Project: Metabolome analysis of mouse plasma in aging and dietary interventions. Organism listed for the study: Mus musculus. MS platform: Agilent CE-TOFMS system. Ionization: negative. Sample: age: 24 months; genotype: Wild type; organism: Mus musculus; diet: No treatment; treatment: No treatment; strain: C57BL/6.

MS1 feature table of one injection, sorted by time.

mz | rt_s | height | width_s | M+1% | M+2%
58.486 | 1357 | 2.2e3 | 8 | - | -
117.972 | 1357 | 1.6e3 | 6 | - | -
59.762 | 1358 | 1.1e4 | 7 | - | -
122.038 | 1358 | 2.7e3 | 6 | - | -
61.729 | 1358 | 1.6e3 | 5 | - | -
118.363 | 1359 | 2.2e3 | 6 | - | -
118.635 | 1359 | 1.8e3 | 4 | - | -
121.253 | 1359 | 2.5e3 | 6 | - | -
61.674 | 1359 | 1.7e3 | 7 | - | -
121.664 | 1360 | 1.7e3 | 7 | - | -
61.291 | 1361 | 2.2e3 | 3 | - | -
121.529 | 1361 | 1.9e3 | 7 | - | -
137.044 | 1361 | 1.7e3 | 51 | - | -
91.036 | 1362 | 2.1e3 | 11 | - | -
194.989 | 1362 | 1.5e3 | 3 | - | -
60.089 | 1363 | 1.1e4 | 16 | - | -
61.091 | 1363 | 3.3e3 | 19 | - | -
123.990 | 1364 | 2.0e3 | 5 | - | -
118.820 | 1364 | 1.7e3 | 4 | - | -
59.851 | 1365 | 9.2e3 | 8 | - | -
61.569 | 1365 | 1.8e3 | 9 | - | -
96.970 | 1365 | 1.7e3 | 39 | - | -
61.948 | 1366 | 1.4e3 | 19 | - | -
155.005 | 1367 | 1.8e3 | 17 | - | -
120.946 | 1367 | 2.6e3 | 5 | - | -
59.960 | 1369 | 7.7e3 | 7 | - | -
92.460 | 1369 | 1.6e3 | 5 | - | -
60.941 | 1369 | 2.7e3 | 5 | - | -
118.452 | 1370 | 2.1e3 | 7 | - | -
60.113 | 1371 | 8.9e3 | 5 | - | -
120.269 | 1372 | 6.2e3 | 4 | - | -
120.212 | 1373 | 6.9e3 | 9 | - | -
61.775 | 1373 | 1.6e3 | 7 | - | -
118.807 | 1374 | 1.8e3 | 5 | - | -
120.174 | 1375 | 8.3e3 | 9 | - | -
61.236 | 1375 | 2.4e3 | 5 | - | -
91.038 | 1375 | 2.3e3 | 6 | - | -
92.471 | 1375 | 1.7e3 | 9 | - | -
60.203 | 1376 | 6.9e3 | 7 | - | -
123.991 | 1376 | 2.2e3 | 27 | - | -
